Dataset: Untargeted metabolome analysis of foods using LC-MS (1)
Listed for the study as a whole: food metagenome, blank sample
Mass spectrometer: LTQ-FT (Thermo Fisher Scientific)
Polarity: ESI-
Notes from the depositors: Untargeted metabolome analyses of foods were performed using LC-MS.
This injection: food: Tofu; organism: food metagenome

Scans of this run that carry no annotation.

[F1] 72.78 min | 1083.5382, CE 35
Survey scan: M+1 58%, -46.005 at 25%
335.765 : 59
584.580 : 100
729.367 : 79
734.866 : 21
742.543 : 25
914.818 : 37
922.479 : 83
979.770 : 33
983.677 : 28
984.902 : 22
996.708 : 28
1041.506 : 25
1042.333 : 94
1048.680 : 30

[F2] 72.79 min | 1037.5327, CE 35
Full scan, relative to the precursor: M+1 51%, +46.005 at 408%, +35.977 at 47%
563.534 : 8
583.422 : 13
651.549 : 35
679.550 : 10
703.547 : 22
721.474 : 15
723.469 : 16
741.519 : 63
849.412 : 51
873.356 : 7
891.415 : 11
911.414 : 16
937.699 : 89
1019.518 : 100

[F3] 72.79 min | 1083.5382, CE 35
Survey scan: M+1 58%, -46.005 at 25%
543.877 : 64
598.922 : 30
710.004 : 35
723.971 : 89
896.440 : 97
944.536 : 30
955.809 : 51
970.724 : 51
979.232 : 27
984.486 : 100
1023.849 : 28
1047.881 : 42
1066.485 : 38
1067.428 : 57

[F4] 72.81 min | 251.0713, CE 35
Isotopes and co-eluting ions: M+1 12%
149.154 : 1
167.044 : 1
179.133 : 2
195.132 : 3
205.129 : 2
206.112 : 3
207.157 : 12
208.015 : 11
214.963 : 2
222.092 : 5
223.115 : 15
224.286 : 2
236.085 : 2
251.069 : 100

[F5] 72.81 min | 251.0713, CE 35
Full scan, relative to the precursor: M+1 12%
148.921 : 10
165.172 : 4
169.013 : 6
174.075 : 5
180.198 : 5
181.171 : 5
193.104 : 7
206.093 : 17
207.144 : 100
208.167 : 60
209.061 : 17
222.109 : 71
223.050 : 86
224.138 : 16

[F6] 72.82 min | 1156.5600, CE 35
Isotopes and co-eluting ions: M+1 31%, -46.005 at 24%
775.621 : 6
893.774 : 4
904.168 : 4
1006.022 : 49
1006.791 : 9
1071.498 : 15
1082.333 : 16
1094.636 : 14
1111.639 : 100
1112.611 : 11
1120.364 : 11
1133.507 : 10

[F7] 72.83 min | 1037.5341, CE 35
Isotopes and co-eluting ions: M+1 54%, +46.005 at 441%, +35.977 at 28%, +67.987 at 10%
583.508 : 23
652.484 : 19
703.469 : 26
704.658 : 35
741.606 : 45
742.581 : 61
849.632 : 49
850.508 : 24
892.640 : 27
912.177 : 25
937.694 : 100
938.622 : 92
1019.416 : 93
1020.527 : 95

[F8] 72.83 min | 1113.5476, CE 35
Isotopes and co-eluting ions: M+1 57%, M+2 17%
464.375 : 31
570.771 : 61
647.305 : 10
925.598 : 28
1039.452 : 100
1041.459 : 19
1055.894 : 40
1097.033 : 64

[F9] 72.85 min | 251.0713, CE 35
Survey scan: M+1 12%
148.993 : 12
174.017 : 5
178.929 : 6
180.101 : 17
193.158 : 7
195.153 : 5
206.168 : 15
207.089 : 95
208.064 : 90
209.102 : 17
210.227 : 6
222.123 : 60
223.086 : 100
224.100 : 17

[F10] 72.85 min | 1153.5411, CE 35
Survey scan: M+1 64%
648.340 : 11
649.387 : 4
827.357 : 7
901.016 : 25
901.618 : 21
942.554 : 16
992.938 : 9
1068.626 : 30
1080.528 : 5
1090.886 : 8
1095.746 : 10
1106.588 : 22
1109.557 : 100

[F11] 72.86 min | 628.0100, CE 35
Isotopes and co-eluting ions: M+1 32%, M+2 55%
377.030 : 100

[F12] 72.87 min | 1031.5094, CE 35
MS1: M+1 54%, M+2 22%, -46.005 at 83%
446.080 : 70
528.148 : 34
729.428 : 32
763.336 : 33
771.295 : 42
910.443 : 54
911.758 : 41
931.636 : 100
945.233 : 62
982.925 : 23
985.357 : 38
995.415 : 23
1001.215 : 33

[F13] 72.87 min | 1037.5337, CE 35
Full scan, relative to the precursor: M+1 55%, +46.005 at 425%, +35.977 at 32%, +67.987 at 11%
584.444 : 14
651.378 : 17
704.384 : 12
741.548 : 48
742.492 : 50
787.456 : 11
848.648 : 12
849.582 : 33
850.721 : 39
911.379 : 14
937.625 : 74
938.616 : 100
1019.505 : 47
1020.556 : 92

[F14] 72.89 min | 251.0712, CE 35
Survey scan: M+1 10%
149.019 : 13
179.032 : 10
180.094 : 7
181.095 : 5
193.179 : 7
193.996 : 4
207.109 : 68
208.067 : 67
209.056 : 16
222.127 : 48
223.049 : 100
224.140 : 17

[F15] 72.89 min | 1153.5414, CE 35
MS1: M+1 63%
543.598 : 7
855.190 : 2
900.023 : 3
900.678 : 3
901.404 : 13
1067.642 : 10
1068.581 : 20
1095.569 : 20
1106.193 : 10
1107.638 : 11
1109.504 : 100
1110.109 : 6
1117.316 : 14
1135.274 : 7

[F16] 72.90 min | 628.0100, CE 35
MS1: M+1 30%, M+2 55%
376.977 : 100

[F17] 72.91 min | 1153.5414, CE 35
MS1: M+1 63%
901.877 : 2
1096.370 : 3
1109.549 : 100
1110.584 : 14

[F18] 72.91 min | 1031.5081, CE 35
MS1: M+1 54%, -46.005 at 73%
640.652 : 35
679.941 : 26
779.994 : 63
793.394 : 43
887.267 : 22
953.199 : 100

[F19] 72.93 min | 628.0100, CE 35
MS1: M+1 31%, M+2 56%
376.980 : 100

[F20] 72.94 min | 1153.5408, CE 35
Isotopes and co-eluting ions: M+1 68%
826.988 : 11
884.296 : 11
885.232 : 18
900.985 : 38
901.686 : 14
978.572 : 9
1067.593 : 10
1068.635 : 21
1091.200 : 19
1106.317 : 9
1107.451 : 15
1109.622 : 100
1117.211 : 10
1135.598 : 12

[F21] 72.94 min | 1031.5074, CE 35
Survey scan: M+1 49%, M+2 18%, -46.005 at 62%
526.966 : 67
731.323 : 43
734.729 : 40
756.479 : 39
779.062 : 66
779.769 : 80
780.546 : 37
781.261 : 29
851.344 : 37
861.611 : 100
872.169 : 92
911.763 : 70
943.533 : 73
995.726 : 40

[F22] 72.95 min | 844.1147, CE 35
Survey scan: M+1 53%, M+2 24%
593.140 : 100

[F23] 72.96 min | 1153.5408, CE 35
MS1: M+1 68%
649.351 : 4
901.319 : 3
902.062 : 7
902.694 : 5
1109.522 : 100
1110.606 : 16
1112.294 : 2
1135.630 : 5

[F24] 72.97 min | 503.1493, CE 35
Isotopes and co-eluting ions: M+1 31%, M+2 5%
178.983 : 4
251.078 : 100
253.079 : 2
441.123 : 3
442.486 : 7
457.312 : 3
460.438 : 5
461.737 : 3
485.325 : 2

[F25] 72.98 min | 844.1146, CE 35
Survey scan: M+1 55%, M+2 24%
593.127 : 100

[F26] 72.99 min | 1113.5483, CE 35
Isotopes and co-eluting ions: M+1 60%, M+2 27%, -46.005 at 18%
565.794 : 3
812.325 : 5
842.317 : 10
860.557 : 3
881.837 : 4
882.700 : 17
967.245 : 3
1031.760 : 9
1035.808 : 3
1037.716 : 10
1038.620 : 5
1039.284 : 4
1053.646 : 100
1077.377 : 7

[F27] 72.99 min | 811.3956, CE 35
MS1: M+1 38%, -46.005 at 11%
379.446 : 2
412.113 : 3
419.438 : 3
498.576 : 3
558.122 : 12
559.015 : 7
560.106 : 6
575.988 : 6
576.699 : 3
591.084 : 2
723.339 : 3
739.523 : 3
765.269 : 100
792.773 : 6

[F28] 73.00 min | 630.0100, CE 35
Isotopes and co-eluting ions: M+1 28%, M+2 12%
377.046 : 30
378.069 : 40
378.994 : 100

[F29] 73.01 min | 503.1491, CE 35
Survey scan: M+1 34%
251.109 : 100
442.375 : 2
457.147 : 6
459.719 : 4
460.425 : 7
461.391 : 2
467.296 : 2
484.118 : 3

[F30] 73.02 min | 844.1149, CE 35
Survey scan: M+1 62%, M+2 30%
593.117 : 100

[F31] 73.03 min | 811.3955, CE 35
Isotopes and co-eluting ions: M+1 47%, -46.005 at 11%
515.193 : 3
557.150 : 5
558.245 : 14
559.217 : 19
764.834 : 29
765.441 : 100
768.472 : 2
775.146 : 4
793.342 : 4

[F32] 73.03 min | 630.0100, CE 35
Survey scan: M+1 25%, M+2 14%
377.077 : 31
378.018 : 37
378.997 : 100

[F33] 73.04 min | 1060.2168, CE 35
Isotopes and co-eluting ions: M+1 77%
809.199 : 100

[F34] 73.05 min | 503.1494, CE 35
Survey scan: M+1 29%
251.102 : 100
456.821 : 4
459.265 : 3
460.493 : 4
461.524 : 2
465.369 : 2
467.087 : 3

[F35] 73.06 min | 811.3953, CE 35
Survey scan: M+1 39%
252.040 : 8
324.044 : 3
503.242 : 4
522.365 : 3
557.386 : 17
558.129 : 14
559.141 : 41
560.298 : 11
561.258 : 2
574.770 : 7
576.461 : 6
751.383 : 3
765.332 : 100
772.724 : 3

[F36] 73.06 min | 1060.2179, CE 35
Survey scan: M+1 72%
809.174 : 100

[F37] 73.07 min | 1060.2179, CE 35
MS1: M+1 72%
809.258 : 100
810.199 : 56

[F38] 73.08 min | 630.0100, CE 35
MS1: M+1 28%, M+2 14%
251.217 : 2
377.102 : 33
378.066 : 37
379.025 : 100

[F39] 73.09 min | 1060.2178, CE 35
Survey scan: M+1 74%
809.193 : 100

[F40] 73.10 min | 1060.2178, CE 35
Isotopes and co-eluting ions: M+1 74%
809.255 : 100
810.236 : 55

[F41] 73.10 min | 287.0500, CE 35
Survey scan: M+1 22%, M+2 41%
251.116 : 100
269.247 : 2

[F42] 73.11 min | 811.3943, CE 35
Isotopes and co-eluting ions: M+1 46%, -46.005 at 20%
454.403 : 9
552.391 : 12
559.250 : 30
560.320 : 60
561.192 : 41
562.225 : 8
655.503 : 6
722.133 : 17
740.373 : 17
756.451 : 6
765.298 : 100
766.284 : 84
769.730 : 7
794.072 : 15

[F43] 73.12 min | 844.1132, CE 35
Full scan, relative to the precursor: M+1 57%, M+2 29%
593.163 : 100
594.139 : 30

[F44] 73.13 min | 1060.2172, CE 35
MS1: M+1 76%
809.244 : 100
810.243 : 65

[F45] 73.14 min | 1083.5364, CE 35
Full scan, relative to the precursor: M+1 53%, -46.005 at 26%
437.279 : 30
555.604 : 18
641.430 : 15
651.290 : 9
885.289 : 26
903.703 : 39
949.094 : 7
957.380 : 10
983.724 : 100
984.519 : 9
1023.721 : 15
1037.309 : 17
1047.063 : 21
1065.829 : 9

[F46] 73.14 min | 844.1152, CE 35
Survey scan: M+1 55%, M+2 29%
593.132 : 100
594.153 : 31

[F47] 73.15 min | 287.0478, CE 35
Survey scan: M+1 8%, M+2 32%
251.099 : 100
269.231 : 2

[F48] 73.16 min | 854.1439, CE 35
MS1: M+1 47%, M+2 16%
557.419 : 4
558.178 : 42
559.169 : 34
603.062 : 90
793.534 : 14
808.486 : 11
809.256 : 100
810.256 : 3

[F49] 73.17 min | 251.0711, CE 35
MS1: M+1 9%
148.901 : 15
166.907 : 6
205.982 : 17
207.224 : 76
208.000 : 100
209.164 : 9
220.908 : 5
222.113 : 97
223.050 : 91
224.159 : 19
236.264 : 10

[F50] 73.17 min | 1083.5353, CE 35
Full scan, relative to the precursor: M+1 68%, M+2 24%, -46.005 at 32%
766.956 : 14
830.665 : 23
831.273 : 45
877.288 : 13
921.919 : 100
1014.063 : 24
1021.399 : 22
1023.729 : 37
1037.449 : 13
1055.283 : 22
1068.445 : 65

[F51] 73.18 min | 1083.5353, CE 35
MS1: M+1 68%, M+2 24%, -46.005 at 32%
651.602 : 33
724.645 : 7
849.481 : 14
896.613 : 41
914.891 : 6
921.807 : 15
984.551 : 66
986.324 : 6
988.085 : 10
1038.769 : 13
1042.881 : 9
1047.323 : 14
1048.562 : 100
1066.573 : 17

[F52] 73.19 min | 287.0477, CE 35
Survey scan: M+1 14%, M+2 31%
251.079 : 100
269.223 : 3

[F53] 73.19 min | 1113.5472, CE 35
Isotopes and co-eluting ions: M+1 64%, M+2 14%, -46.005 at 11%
569.240 : 4
735.435 : 12
831.260 : 11
859.287 : 6
882.440 : 10
941.524 : 7
967.252 : 4
982.862 : 5
1008.416 : 13
1009.806 : 6
1037.570 : 30
1053.462 : 100
1079.805 : 9
1095.847 : 34

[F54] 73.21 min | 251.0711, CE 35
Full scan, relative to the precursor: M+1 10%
169.046 : 13
175.048 : 4
179.168 : 6
180.065 : 5
180.981 : 6
193.002 : 4
206.206 : 13
207.212 : 81
208.097 : 52
209.119 : 34
209.872 : 4
222.166 : 52
223.171 : 100
224.111 : 8

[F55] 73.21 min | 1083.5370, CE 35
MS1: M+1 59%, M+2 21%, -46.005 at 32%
583.559 : 48
657.036 : 20
723.563 : 67
741.542 : 23
903.694 : 100
941.482 : 97
947.740 : 84
957.523 : 30
1018.757 : 23
1023.243 : 43
1039.451 : 33
1041.399 : 51
1047.593 : 41
1065.470 : 86

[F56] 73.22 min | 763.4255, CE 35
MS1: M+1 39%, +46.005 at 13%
323.254 : 3
391.461 : 4
407.379 : 20
423.508 : 5
435.446 : 15
453.358 : 3
455.363 : 69
495.304 : 5
497.443 : 3
523.516 : 5
551.431 : 5
613.499 : 100
631.508 : 3
700.480 : 3

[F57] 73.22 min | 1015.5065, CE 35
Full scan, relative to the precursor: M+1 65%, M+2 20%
400.082 : 11
651.421 : 32
799.172 : 21
833.702 : 23
942.088 : 27
997.884 : 100

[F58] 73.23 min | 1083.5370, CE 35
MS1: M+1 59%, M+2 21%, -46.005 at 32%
481.239 : 19
552.251 : 34
702.493 : 49
724.434 : 30
777.765 : 23
1030.208 : 25
1040.289 : 38
1042.681 : 40
1060.937 : 100
1066.240 : 53

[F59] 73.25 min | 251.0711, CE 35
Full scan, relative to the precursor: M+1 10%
129.089 : 5
149.034 : 5
173.962 : 3
179.019 : 10
180.917 : 11
195.197 : 10
206.079 : 11
207.120 : 100
208.226 : 17
222.083 : 60
223.201 : 55

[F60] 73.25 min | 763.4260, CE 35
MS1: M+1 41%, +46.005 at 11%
391.331 : 4
407.323 : 13
415.402 : 3
423.330 : 6
435.529 : 22
455.386 : 66
493.159 : 2
495.503 : 3
497.530 : 4
523.410 : 6
537.336 : 2
551.668 : 9
553.186 : 2
613.491 : 100

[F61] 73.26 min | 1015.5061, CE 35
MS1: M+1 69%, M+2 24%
748.937 : 57
911.183 : 11
917.498 : 100
969.065 : 92
969.711 : 14
997.675 : 89

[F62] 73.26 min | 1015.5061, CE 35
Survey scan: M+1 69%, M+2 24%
644.359 : 19
739.703 : 34
740.629 : 33
763.307 : 25
764.548 : 87
765.653 : 17
886.349 : 26
927.733 : 100
936.530 : 33
942.500 : 27
953.140 : 20
954.175 : 36
957.461 : 24
980.486 : 22

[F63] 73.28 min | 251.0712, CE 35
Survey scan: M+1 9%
104.898 : 8
149.049 : 12
179.103 : 8
180.113 : 8
195.113 : 8
205.977 : 20
207.178 : 62
208.130 : 76
209.115 : 38
210.195 : 7
222.174 : 52
223.024 : 100
224.019 : 24
232.993 : 8

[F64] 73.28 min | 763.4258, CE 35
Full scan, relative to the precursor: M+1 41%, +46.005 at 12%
407.439 : 13
423.383 : 5
453.321 : 3
455.451 : 65
479.380 : 3
495.605 : 3
497.243 : 3
523.427 : 6
533.487 : 3
551.377 : 11
569.484 : 3
595.278 : 3
613.493 : 100
631.583 : 2

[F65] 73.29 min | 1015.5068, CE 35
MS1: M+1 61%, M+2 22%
762.897 : 39
764.559 : 56
765.264 : 70
829.758 : 19
841.259 : 43
926.317 : 31
957.563 : 45
961.491 : 100
997.386 : 77

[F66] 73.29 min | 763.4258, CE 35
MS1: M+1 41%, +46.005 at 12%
407.458 : 21
435.420 : 15
436.277 : 6
453.279 : 6
455.368 : 62
456.338 : 25
495.431 : 9
496.495 : 5
523.431 : 10
551.473 : 12
552.523 : 6
613.453 : 100
614.492 : 38
631.557 : 4

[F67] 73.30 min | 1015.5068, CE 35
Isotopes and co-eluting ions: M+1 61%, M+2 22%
559.345 : 21
672.620 : 33
740.541 : 36
760.315 : 33
764.782 : 30
785.688 : 54
857.939 : 35
916.395 : 35
943.020 : 37
981.099 : 81
985.941 : 16
998.490 : 100

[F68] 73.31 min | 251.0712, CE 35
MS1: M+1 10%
166.046 : 5
174.066 : 7
180.104 : 5
181.049 : 10
193.154 : 7
205.109 : 5
206.145 : 5
207.161 : 99
208.107 : 71
209.108 : 21
222.047 : 62
223.178 : 100
224.142 : 13
236.028 : 5

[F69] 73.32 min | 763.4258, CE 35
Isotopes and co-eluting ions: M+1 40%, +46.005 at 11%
289.068 : 4
391.458 : 3
407.423 : 18
435.409 : 17
455.389 : 56
456.496 : 19
495.466 : 3
523.400 : 5
524.620 : 4
551.533 : 10
552.547 : 5
613.423 : 100
614.410 : 33
631.480 : 5

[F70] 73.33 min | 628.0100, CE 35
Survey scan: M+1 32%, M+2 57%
377.011 : 100

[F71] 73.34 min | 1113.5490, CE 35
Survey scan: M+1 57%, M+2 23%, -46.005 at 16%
767.044 : 14
785.405 : 22
818.563 : 14
882.841 : 49
993.494 : 100
1007.514 : 21
1008.601 : 17
1037.101 : 50
1053.583 : 45
1067.636 : 21
1075.082 : 7
1093.274 : 62

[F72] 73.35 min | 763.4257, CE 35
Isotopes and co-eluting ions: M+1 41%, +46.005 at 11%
407.428 : 17
408.475 : 7
423.456 : 3
435.475 : 20
436.470 : 3
455.390 : 57
456.448 : 20
495.476 : 5
523.522 : 4
551.377 : 9
552.417 : 5
613.455 : 100
614.447 : 39
631.440 : 4

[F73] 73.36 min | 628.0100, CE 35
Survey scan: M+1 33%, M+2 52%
377.010 : 100

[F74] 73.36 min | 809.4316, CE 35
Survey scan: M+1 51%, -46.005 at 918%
343.284 : 5
391.416 : 6
471.510 : 4
485.196 : 7
517.235 : 5
557.377 : 100
558.591 : 29
574.692 : 4
629.631 : 19
664.286 : 18
698.380 : 12
763.429 : 12
791.475 : 14
792.486 : 15

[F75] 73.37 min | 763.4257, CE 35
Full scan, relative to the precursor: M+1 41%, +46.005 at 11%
407.382 : 8
408.353 : 16
435.372 : 11
436.417 : 14
437.450 : 8
454.481 : 7
455.452 : 17
456.417 : 31
457.398 : 25
485.207 : 11
613.354 : 19
614.519 : 100
615.494 : 58
633.549 : 9

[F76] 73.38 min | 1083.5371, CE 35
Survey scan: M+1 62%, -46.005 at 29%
444.292 : 64
466.660 : 42
652.566 : 100
654.614 : 30
776.766 : 24
937.964 : 77
970.306 : 74
983.731 : 57
999.270 : 59
1023.680 : 27
1024.472 : 67
1032.838 : 35
1040.061 : 39
1066.448 : 24

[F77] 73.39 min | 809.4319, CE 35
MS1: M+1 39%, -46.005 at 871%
275.161 : 4
343.180 : 5
528.138 : 9
545.113 : 9
557.114 : 100
558.283 : 99
563.480 : 4
574.166 : 9
746.685 : 7
750.313 : 4
763.152 : 9
773.253 : 15
791.248 : 7
791.940 : 10

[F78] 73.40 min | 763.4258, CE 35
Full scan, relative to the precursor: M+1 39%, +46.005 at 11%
407.358 : 10
408.427 : 17
435.301 : 9
436.365 : 7
455.539 : 21
456.511 : 42
457.425 : 10
496.389 : 5
524.544 : 8
552.472 : 18
613.540 : 25
614.483 : 100
615.413 : 33
632.686 : 5

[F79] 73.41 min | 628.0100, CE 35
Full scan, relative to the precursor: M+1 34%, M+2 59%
377.090 : 100

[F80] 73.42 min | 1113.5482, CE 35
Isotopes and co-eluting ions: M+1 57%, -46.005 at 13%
763.668 : 100
968.825 : 11
1024.709 : 25
1030.348 : 10
1075.542 : 30
1095.054 : 13

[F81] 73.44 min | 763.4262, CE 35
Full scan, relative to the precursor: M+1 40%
407.403 : 13
408.429 : 13
424.317 : 8
436.485 : 12
455.520 : 25
456.536 : 70
457.472 : 10
485.284 : 13
524.493 : 7
552.346 : 8
613.613 : 28
614.450 : 100
615.429 : 40
633.608 : 8

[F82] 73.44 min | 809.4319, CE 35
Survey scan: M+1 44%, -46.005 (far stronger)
513.133 : 21
527.457 : 10
548.576 : 17
553.582 : 11
556.943 : 17
558.208 : 33
628.739 : 13
629.480 : 100
708.902 : 14
747.678 : 19
767.652 : 11
773.505 : 20
790.634 : 16
791.600 : 10

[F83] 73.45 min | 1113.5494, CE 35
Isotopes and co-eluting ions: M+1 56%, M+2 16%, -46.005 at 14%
763.649 : 90
765.643 : 92
912.752 : 78
1024.231 : 72
1032.311 : 41
1054.632 : 47
1072.334 : 100
1078.583 : 82
1094.679 : 56
1095.856 : 83

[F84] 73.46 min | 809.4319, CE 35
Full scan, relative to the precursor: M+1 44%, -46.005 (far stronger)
389.309 : 25
453.772 : 100
471.576 : 77
558.112 : 30
585.803 : 25
679.626 : 15
772.193 : 60
774.198 : 31

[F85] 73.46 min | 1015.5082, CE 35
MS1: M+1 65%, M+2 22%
389.166 : 10
615.495 : 42
679.721 : 30
708.262 : 33
763.611 : 19
955.359 : 12
957.845 : 8
981.526 : 100
996.763 : 24
999.057 : 9
999.718 : 9

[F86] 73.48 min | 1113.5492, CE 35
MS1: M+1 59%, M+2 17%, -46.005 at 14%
763.562 : 14
807.614 : 18
812.514 : 100
930.553 : 32
968.379 : 20
980.688 : 56
1029.966 : 15
1038.291 : 35
1039.819 : 36
1048.363 : 64
1076.773 : 16
1082.471 : 43
1093.686 : 51

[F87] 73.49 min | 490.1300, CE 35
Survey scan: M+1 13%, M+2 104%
452.322 : 2
454.182 : 100

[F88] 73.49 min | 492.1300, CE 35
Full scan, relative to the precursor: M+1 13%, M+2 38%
454.189 : 38
455.191 : 16
456.251 : 100

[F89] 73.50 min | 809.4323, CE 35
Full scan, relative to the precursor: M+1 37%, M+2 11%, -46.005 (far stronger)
311.341 : 23
478.947 : 13
527.449 : 35
528.589 : 44
540.615 : 21
554.509 : 12
629.537 : 30
693.297 : 12
746.289 : 22
747.509 : 100
765.191 : 43
766.335 : 20
791.993 : 69
792.675 : 25

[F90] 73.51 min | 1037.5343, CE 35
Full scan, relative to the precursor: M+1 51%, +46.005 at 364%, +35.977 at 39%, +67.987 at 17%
407.451 : 13
437.382 : 12
583.572 : 24
611.405 : 13
651.523 : 48
703.451 : 14
707.578 : 12
741.524 : 48
764.844 : 10
849.573 : 55
855.712 : 13
937.515 : 100
995.712 : 10
1019.398 : 80

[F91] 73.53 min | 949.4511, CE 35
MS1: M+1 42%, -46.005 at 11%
445.218 : 100
508.565 : 22
569.323 : 29
604.962 : 28
766.471 : 96
787.841 : 27
830.953 : 35
832.212 : 22
833.234 : 23
872.460 : 35
893.927 : 21
902.891 : 25
930.804 : 70
931.569 : 51
